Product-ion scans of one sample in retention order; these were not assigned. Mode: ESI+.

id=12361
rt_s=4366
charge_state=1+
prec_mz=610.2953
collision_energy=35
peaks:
405.2636 100
423.3231 3
535.3608 2
//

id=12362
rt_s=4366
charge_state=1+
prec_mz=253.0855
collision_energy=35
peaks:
129.0575 9
150.9825 100
152.0211 11
167.0948 3
179.0853 4
197.0950 4
225.1666 11
238.0598 16
239.2214 4
//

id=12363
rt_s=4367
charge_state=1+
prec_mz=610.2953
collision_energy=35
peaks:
405.2942 100
406.2803 20
423.1198 5
//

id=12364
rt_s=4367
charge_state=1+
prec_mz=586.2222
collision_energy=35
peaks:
214.9351 4
354.0675 5
439.2620 67
456.6608 20
457.2671 100
511.2656 28
567.5707 5
568.4432 7
//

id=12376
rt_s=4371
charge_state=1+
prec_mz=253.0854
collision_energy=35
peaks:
129.0369 10
150.9577 100
152.0782 6
167.0707 5
179.0514 3
185.1084 3
197.0824 5
225.1064 8
238.0723 21
239.1117 4
//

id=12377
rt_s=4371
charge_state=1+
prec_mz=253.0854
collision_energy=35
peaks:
128.9908 8
150.9808 100
151.9423 18
185.2275 4
197.1178 6
225.1444 9
226.0453 4
238.1597 16
251.1400 3
//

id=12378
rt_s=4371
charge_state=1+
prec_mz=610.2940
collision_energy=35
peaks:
405.2752 100
423.2119 3
//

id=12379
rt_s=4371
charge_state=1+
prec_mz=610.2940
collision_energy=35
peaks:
405.2922 100
406.2932 24
423.2089 4
535.3959 2
//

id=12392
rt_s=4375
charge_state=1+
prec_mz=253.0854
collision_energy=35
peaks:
129.0392 9
150.9765 100
152.0474 12
167.1153 4
179.0972 3
197.0949 3
225.1635 10
238.0488 14
239.1254 5
//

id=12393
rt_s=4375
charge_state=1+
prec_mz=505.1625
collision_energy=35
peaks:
253.1664 100
341.1216 15
367.4182 19
432.7098 13
445.0756 14
460.5300 16
468.9602 21
477.5040 12
486.6647 16
487.4280 83
//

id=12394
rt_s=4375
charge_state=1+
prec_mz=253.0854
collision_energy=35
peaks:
129.1593 9
130.0877 9
151.0262 96
152.0033 100
153.0150 24
157.0892 5
198.0795 8
226.1306 34
239.1571 26
240.1966 8
//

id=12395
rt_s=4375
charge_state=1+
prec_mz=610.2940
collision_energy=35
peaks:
181.0401 2
405.2918 100
406.3513 23
423.2252 4
//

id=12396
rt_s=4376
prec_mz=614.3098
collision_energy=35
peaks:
381.3078 21
406.3467 100
407.4237 70
408.3338 89
525.3274 16
567.7111 17
590.7040 17
595.4803 35
596.3909 49
604.6219 25
//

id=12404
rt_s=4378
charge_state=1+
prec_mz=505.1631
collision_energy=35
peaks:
177.0871 5
253.1341 100
363.2466 5
388.3659 7
440.7882 4
459.2199 7
477.2576 4
482.1070 6
486.5070 14
487.4515 23
//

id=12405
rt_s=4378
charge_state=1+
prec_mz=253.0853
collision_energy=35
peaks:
129.0219 11
130.0679 8
151.0130 85
152.0006 100
153.0598 26
167.9881 6
180.0748 9
226.1789 13
239.0353 31
240.0596 10
//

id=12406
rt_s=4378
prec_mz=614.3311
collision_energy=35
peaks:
381.0620 32
405.1979 24
406.4792 65
407.3231 100
408.4425 83
487.7556 27
539.3937 32
568.3402 26
595.5788 51
596.5410 42
//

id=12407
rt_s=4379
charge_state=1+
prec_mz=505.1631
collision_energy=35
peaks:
251.2536 12
253.0611 68
254.1840 100
310.0605 24
349.9799 13
374.2605 13
398.4493 25
447.1649 17
487.5377 57
488.5843 26
//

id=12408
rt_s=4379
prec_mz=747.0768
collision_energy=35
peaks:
455.7672 26
494.1948 32
495.1511 28
536.4351 28
602.3773 30
671.6318 23
719.3515 30
728.6423 100
729.6891 63
730.9413 29
//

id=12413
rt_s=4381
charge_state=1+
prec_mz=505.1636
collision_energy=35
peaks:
253.1246 100
254.0179 64
310.0576 27
377.1906 14
398.0914 22
443.1588 22
487.2652 32
488.4668 74
496.7783 19
497.4120 19
//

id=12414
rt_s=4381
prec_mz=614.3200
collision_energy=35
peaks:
406.3810 50
407.1616 52
408.3808 40
488.0969 26
566.3024 20
568.4476 26
582.2552 27
595.2894 44
596.1232 100
597.0417 54
//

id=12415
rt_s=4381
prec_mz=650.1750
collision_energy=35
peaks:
398.1997 12
524.1889 100
604.0295 2
//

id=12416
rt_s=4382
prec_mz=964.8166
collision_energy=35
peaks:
456.7510 53
703.4142 28
736.5224 48
835.6588 59
865.3510 63
901.4100 40
902.3259 61
942.4426 34
946.1833 88
947.3973 100
//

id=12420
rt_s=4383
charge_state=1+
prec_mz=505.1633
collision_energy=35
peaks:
253.1044 100
254.1799 68
313.2167 8
403.0721 11
433.0667 10
445.7356 12
447.2934 8
487.7340 43
488.4480 18
496.9555 16
//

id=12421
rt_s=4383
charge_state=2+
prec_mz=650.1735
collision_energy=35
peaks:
397.4812 2
398.2139 14
524.2264 100
604.0284 2
//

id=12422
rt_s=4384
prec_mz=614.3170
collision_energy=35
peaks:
331.2419 29
407.3927 57
479.4791 33
488.2881 100
549.8975 32
568.3184 32
581.5436 28
595.4447 89
596.4079 89
597.5236 76
//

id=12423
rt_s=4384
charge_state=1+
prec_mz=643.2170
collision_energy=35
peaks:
241.1815 7
297.1583 5
349.2384 10
367.1946 35
469.3030 6
487.2542 100
505.1648 29
569.5029 6
607.3657 18
625.1679 78
//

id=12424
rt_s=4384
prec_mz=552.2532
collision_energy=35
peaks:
405.2495 100
423.0709 8
477.2440 9
534.3145 2
//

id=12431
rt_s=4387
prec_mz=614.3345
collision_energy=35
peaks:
253.2414 98
363.0304 46
382.3766 81
407.3237 100
408.3586 49
487.8897 45
568.3734 95
587.1404 69
595.7682 93
596.7255 66
//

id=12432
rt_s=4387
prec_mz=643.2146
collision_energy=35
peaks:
348.9338 11
367.1077 33
390.0083 12
487.1643 100
504.9440 32
523.2545 9
593.2950 5
607.3293 16
624.5172 6
625.3460 63
//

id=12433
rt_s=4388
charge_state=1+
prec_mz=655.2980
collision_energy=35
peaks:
253.1537 17
403.2580 77
512.0071 17
528.8688 31
590.8672 31
609.3752 16
619.4796 24
625.7982 16
636.4518 100
637.5985 52
//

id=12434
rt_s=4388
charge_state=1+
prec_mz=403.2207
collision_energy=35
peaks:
211.1779 42
234.1239 12
274.2121 33
357.3023 11
358.3310 9
367.4343 7
368.2730 26
375.3640 28
385.4227 29
386.2769 100
//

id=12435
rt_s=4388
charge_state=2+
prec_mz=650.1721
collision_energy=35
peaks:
398.0731 6
524.3382 100
//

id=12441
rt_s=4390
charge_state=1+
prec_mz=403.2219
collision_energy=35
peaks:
211.1344 40
234.1173 10
274.2197 29
342.2919 6
357.2954 12
358.2673 6
368.3005 22
375.3058 31
385.3012 20
386.2932 100
//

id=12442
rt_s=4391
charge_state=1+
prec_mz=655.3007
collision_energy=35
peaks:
403.2469 81
413.9157 29
483.4468 29
528.3174 100
529.3350 28
590.1163 70
597.2656 23
636.5786 90
637.4075 98
638.3071 28
//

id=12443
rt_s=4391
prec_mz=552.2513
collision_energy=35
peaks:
405.3011 100
423.1078 7
477.3453 9
534.4152 2
//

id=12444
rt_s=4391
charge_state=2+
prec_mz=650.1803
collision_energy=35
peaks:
398.0750 6
524.3386 100
//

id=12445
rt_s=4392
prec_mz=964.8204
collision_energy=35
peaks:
339.1617 40
459.1074 41
595.5425 31
710.9218 36
712.2746 100
800.0793 55
880.4807 37
893.4518 37
946.2847 32
947.3745 55
//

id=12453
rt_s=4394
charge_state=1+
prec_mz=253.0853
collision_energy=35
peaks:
103.0506 5
129.0273 10
129.9817 3
151.0317 100
152.0115 4
167.1074 3
179.1189 5
194.1309 3
225.0747 6
238.1657 16
//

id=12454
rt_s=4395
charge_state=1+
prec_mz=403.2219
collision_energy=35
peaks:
211.0494 44
234.0448 13
274.2312 30
340.2015 6
357.3246 14
358.3111 8
368.2707 25
375.3109 29
385.4500 25
386.2858 100
//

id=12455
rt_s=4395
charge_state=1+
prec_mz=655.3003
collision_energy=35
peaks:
267.1365 14
273.0742 15
403.2518 89
528.3820 48
529.1230 27
584.8383 26
607.3217 13
626.2603 18
636.3207 100
637.3579 54
//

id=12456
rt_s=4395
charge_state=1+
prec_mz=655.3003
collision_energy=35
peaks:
403.4179 52
404.3599 20
413.8893 22
425.3640 23
509.3539 48
530.0479 34
582.1210 30
618.0225 22
637.4084 73
638.4109 100
//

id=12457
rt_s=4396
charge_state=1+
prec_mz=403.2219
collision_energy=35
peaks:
211.0843 46
234.1202 14
274.3058 32
357.3061 10
358.2810 12
368.2969 23
375.3047 27
385.3468 18
386.2888 100
387.2863 31
//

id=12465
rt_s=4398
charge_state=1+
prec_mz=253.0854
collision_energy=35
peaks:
128.9949 11
141.0399 3
151.0255 100
151.9496 7
169.1434 4
197.1230 6
225.0303 13
226.0973 3
238.1073 14
239.2321 5
//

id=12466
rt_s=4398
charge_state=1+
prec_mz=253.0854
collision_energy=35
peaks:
128.9994 12
151.0048 100
152.0121 14
166.9239 4
179.1709 3
197.1577 7
225.1232 5
238.0254 22
239.0912 6
//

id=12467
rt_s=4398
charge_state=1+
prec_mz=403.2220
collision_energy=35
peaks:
211.1138 50
234.1517 15
274.2154 35
357.4189 12
358.3228 10
368.2741 26
375.3497 28
385.4630 25
386.2898 100
387.2987 37
//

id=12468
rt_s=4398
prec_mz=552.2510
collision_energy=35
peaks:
405.2781 100
423.2906 8
477.2396 10
534.4185 3
//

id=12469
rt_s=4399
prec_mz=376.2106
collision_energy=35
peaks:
118.0567 2
128.0317 16
145.9548 100
358.2872 10
//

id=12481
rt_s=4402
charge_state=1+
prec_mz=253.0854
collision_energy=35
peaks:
128.8326 12
151.0474 100
152.0860 11
155.1396 2
166.9306 4
197.1344 5
225.0304 7
238.1359 13
251.1013 3
//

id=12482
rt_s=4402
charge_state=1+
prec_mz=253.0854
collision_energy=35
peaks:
129.0126 11
150.9721 100
151.9932 17
179.0583 5
184.9967 6
197.1297 7
225.0756 6
226.0468 4
238.1858 19
239.2340 3
//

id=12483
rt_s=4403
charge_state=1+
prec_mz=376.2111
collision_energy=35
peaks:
118.0433 3
128.0159 16
145.9945 100
358.2961 6
//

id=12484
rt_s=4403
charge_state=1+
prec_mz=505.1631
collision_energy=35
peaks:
148.0733 17
181.0540 21
253.2245 96
376.2560 45
415.2404 24
459.3525 23
469.3702 18
477.5327 18
486.4671 100
487.3815 84
//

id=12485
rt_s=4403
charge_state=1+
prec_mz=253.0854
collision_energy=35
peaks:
129.0681 15
130.0324 23
151.0331 97
152.0280 100
153.0544 20
168.1420 8
226.1671 24
237.1002 9
239.0465 45
240.1382 9
//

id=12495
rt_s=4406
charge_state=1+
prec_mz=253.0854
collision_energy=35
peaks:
129.0470 7
151.0623 100
152.0775 15
167.0813 4
179.0962 4
225.1655 11
238.0228 22
239.1066 5
//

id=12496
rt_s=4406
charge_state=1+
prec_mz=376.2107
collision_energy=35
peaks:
118.0322 2
128.0271 13
145.9553 100
358.3096 4
//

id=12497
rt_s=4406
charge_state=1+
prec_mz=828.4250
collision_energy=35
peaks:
500.4894 14
501.5132 31
566.5722 13
568.5781 12
612.5014 42
630.5507 20
648.3984 19
748.5939 23
792.6072 57
810.5847 100
//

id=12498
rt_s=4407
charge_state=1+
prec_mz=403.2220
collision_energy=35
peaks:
211.0671 50
234.1072 16
274.2100 35
357.3165 12
358.3054 12
368.3185 24
375.2919 28
385.4738 29
386.3078 100
387.2626 30
//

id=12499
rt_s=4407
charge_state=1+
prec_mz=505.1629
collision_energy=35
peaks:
253.2758 18
282.7044 14
309.8775 11
432.1476 28
449.2623 10
459.3860 26
477.5047 13
482.0331 10
486.3238 34
487.2859 100
//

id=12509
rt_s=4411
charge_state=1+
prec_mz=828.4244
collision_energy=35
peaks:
500.5606 11
501.5571 25
566.4630 10
568.6113 11
612.4885 43
630.4894 12
648.4648 14
748.5694 15
792.4528 64
810.6127 100
//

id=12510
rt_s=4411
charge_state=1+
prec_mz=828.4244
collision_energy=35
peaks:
501.4844 31
502.4838 13
612.5043 40
613.4829 17
630.4315 18
648.4678 21
792.4898 59
793.6232 26
810.5317 100
811.6596 47
//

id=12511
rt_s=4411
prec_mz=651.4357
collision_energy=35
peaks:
271.1538 9
425.3503 9
519.1194 6
601.4285 29
619.3982 5
633.4424 100
//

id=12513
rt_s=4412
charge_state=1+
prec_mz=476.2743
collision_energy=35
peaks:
335.3628 100
458.5123 4
//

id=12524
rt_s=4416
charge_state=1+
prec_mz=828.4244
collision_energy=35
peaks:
483.4047 11
500.5087 11
501.4620 26
568.5237 12
612.5358 37
630.6437 12
648.4161 16
748.4836 14
792.6124 53
810.5615 100
//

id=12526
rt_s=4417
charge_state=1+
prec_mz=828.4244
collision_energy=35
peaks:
500.6871 16
501.4980 27
612.5287 37
613.5616 14
648.5033 16
748.5924 15
792.5654 64
793.5324 25
810.5276 100
811.5534 44
//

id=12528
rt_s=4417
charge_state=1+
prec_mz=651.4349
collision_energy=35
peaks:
425.2966 7
601.5031 24
602.4968 9
619.3294 5
633.4718 100
634.4712 32
//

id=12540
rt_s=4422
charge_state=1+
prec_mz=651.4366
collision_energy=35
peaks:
271.1903 8
425.3596 7
519.1463 5
601.3892 28
619.3271 4
633.5027 100
//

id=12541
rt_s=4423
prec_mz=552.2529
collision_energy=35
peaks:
180.9850 2
405.2861 100
423.1050 8
477.2549 9
534.3171 3
//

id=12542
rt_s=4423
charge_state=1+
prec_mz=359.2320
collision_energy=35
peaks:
193.0815 5
205.1227 13
272.2530 23
276.2039 5
282.2196 5
300.2328 70
314.2526 5
324.3904 12
341.2250 37
342.2371 100
//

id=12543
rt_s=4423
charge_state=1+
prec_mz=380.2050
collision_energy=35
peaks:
119.9939 12
136.0022 2
137.9378 100
243.2184 26
279.1845 3
310.3359 4
361.3219 5
362.3082 6
//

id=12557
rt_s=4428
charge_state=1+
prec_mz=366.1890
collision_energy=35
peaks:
123.9369 100
243.1025 34
277.1993 24
348.3412 11
//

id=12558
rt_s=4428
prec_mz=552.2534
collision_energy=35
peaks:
405.2735 100
423.3268 6
477.3639 8
534.3205 3
//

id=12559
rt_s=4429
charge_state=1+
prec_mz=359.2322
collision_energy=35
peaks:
193.1295 7
205.1333 11
272.2174 20
276.2368 4
282.3055 4
300.2149 64
314.3481 4
324.3325 12
341.3076 34
342.2728 100
//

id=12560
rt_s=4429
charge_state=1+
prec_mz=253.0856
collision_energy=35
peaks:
128.9944 11
150.9727 100
152.1045 11
169.1729 3
179.1819 3
197.0653 6
225.1989 10
238.0530 15
239.2187 3
//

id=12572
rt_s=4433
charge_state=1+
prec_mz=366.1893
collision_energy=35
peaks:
123.9414 100
243.1232 37
277.1452 26
279.0378 2
348.2843 7
//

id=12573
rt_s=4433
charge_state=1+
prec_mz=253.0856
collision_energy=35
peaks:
123.1588 4
128.9819 15
150.9762 100
152.0290 5
179.1835 4
197.1014 5
225.2227 11
235.2091 9
238.1589 10
239.0706 4
//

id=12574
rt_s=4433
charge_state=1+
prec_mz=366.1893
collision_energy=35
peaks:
123.9245 100
125.0334 3
243.1909 34
244.1446 5
277.1091 19
278.2034 4
279.2855 2
348.3409 8
349.3344 3
//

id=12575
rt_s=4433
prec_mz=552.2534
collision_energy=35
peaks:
405.2755 100
423.1664 8
477.3018 8
534.3826 4
//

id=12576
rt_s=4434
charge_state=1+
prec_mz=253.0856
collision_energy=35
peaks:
128.9977 9
151.0435 100
152.0930 13
167.0539 5
197.1444 6
225.1566 10
236.1572 5
238.1757 15
239.1318 4
//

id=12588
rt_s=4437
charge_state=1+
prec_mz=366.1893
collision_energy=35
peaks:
123.9243 100
243.2400 31
277.1974 24
348.2533 6
//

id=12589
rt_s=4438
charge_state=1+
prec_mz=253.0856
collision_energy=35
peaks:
129.0504 11
150.9444 100
152.0813 5
169.0740 4
185.1408 4
197.1217 5
225.1173 11
235.1851 4
238.0422 13
239.0992 3
//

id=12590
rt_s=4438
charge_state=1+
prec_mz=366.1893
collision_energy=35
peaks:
123.9346 100
124.9209 4
243.1375 30
244.1210 6
277.1123 21
278.1479 5
279.2265 2
348.3782 8
349.2892 2
//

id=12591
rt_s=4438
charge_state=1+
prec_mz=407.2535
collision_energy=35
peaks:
320.3746 79
331.3480 26
345.3042 15
347.4206 2
363.3170 13
372.2865 2
375.2916 9
389.3168 100
390.3231 9
//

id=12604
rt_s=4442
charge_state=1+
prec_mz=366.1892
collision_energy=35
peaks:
123.9567 100
125.0248 4
243.1465 29
244.1568 5
277.1081 19
278.2227 4
348.2904 7
349.0619 4
//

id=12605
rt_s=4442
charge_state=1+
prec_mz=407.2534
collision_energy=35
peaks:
320.2409 86
330.6561 2
331.3670 23
345.3922 17
347.2828 3
363.2346 16
372.3467 3
375.3361 11
389.2506 100
390.3988 9
//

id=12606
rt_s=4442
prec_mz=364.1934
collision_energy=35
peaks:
121.9173 100
243.1794 38
275.2293 24
277.1702 3
318.3208 2
320.2126 10
321.2311 5
331.2993 5
345.4275 5
346.3128 11
//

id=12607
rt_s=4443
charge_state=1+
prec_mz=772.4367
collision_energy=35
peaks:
352.3514 40
478.0891 50
576.8439 43
625.5918 32
642.5125 65
643.4839 58
699.0876 59
753.6790 36
754.4255 100
755.2729 40
//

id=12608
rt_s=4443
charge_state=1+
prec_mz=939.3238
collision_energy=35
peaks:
419.1746 26
635.9505 34
735.7964 23
806.8401 22
809.8062 47
862.2347 27
875.5518 53
894.6850 22
903.4147 23
920.4774 100
//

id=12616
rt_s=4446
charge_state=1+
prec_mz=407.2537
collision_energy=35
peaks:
288.2737 2
320.2701 79
331.3352 26
345.3185 16
363.2953 15
372.3288 3
375.3142 10
389.3456 100
390.4268 8
//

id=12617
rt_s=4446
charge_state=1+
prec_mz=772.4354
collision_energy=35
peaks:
563.2917 56
650.1733 35
652.7086 26
681.9413 31
698.9002 26
716.9850 64
718.4761 36
728.2193 22
754.5735 100
755.9590 29
//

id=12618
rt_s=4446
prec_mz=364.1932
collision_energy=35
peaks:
121.9333 100
243.2121 39
275.1328 28
318.2868 2
320.2639 12
321.2957 6
331.2975 7
345.2611 4
346.2787 16
347.0350 4
//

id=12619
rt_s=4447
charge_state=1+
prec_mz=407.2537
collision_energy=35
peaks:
320.2828 50
321.2574 60
345.3121 21
346.3374 20
363.3417 13
364.3263 13
372.2880 12
375.2959 11
389.3163 35
390.3700 100
//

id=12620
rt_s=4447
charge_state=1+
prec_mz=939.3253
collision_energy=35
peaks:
352.9771 30
699.6546 31
790.7032 39
791.3788 75
818.5331 31
885.5845 37
895.0278 46
920.5905 84
921.4912 100
922.4855 47
//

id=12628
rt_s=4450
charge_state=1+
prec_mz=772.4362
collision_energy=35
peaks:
600.6385 26
603.2568 22
625.5865 34
636.2399 26
641.4686 28
643.4827 51
685.1493 48
698.0659 23
753.5629 30
754.5576 100
//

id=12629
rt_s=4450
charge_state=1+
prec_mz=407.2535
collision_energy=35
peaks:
320.2469 83
321.3420 51
332.3879 13
345.2970 36
346.3190 17
363.3846 15
372.3271 14
375.3503 15
389.3204 47
390.3413 100
//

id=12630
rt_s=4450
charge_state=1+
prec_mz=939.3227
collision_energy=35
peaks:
579.5805 20
629.7216 20
636.1651 22
768.4838 26
791.4197 39
795.5903 21
810.1638 58
878.5737 27
920.6407 100
921.3524 34
//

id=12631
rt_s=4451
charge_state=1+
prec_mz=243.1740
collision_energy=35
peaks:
90.9764 44
117.0267 46
129.0221 40
130.9739 100
141.0565 30
143.0819 27
145.0894 74
155.1254 31
159.0259 70
173.0671 36
//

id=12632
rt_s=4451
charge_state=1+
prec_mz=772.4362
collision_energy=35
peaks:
403.1511 23
583.6476 26
657.3840 25
698.8896 29
709.4210 24
726.8981 36
729.6317 63
741.1884 34
745.6264 24
755.4179 100
//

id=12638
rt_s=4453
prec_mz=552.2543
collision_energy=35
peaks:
405.2834 100
423.2758 8
477.2522 7
//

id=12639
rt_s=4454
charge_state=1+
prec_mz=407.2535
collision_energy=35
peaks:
320.2375 93
321.3600 58
331.3419 14
345.3120 30
346.3918 18
363.3550 18
372.3440 14
375.3220 17
389.3304 56
390.3521 100
//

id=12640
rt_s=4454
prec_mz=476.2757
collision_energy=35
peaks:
335.3649 100
458.3278 6
//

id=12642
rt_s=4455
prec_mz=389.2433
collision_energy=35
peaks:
298.3054 10
303.2975 11
312.2695 13
320.3058 14
340.2818 93
347.4089 14
354.4178 10
357.2799 100
371.2721 37
372.3705 20
//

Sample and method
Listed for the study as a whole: Petroselinum crispum, blank sample
MS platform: LTQ-FT (Thermo Fisher Scientific)
Run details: tissue: root; cultivar: Paramount; treatment: cultivation shelf grown, 34S labeled
Dataset: LC-MS analysis of parsley
Repository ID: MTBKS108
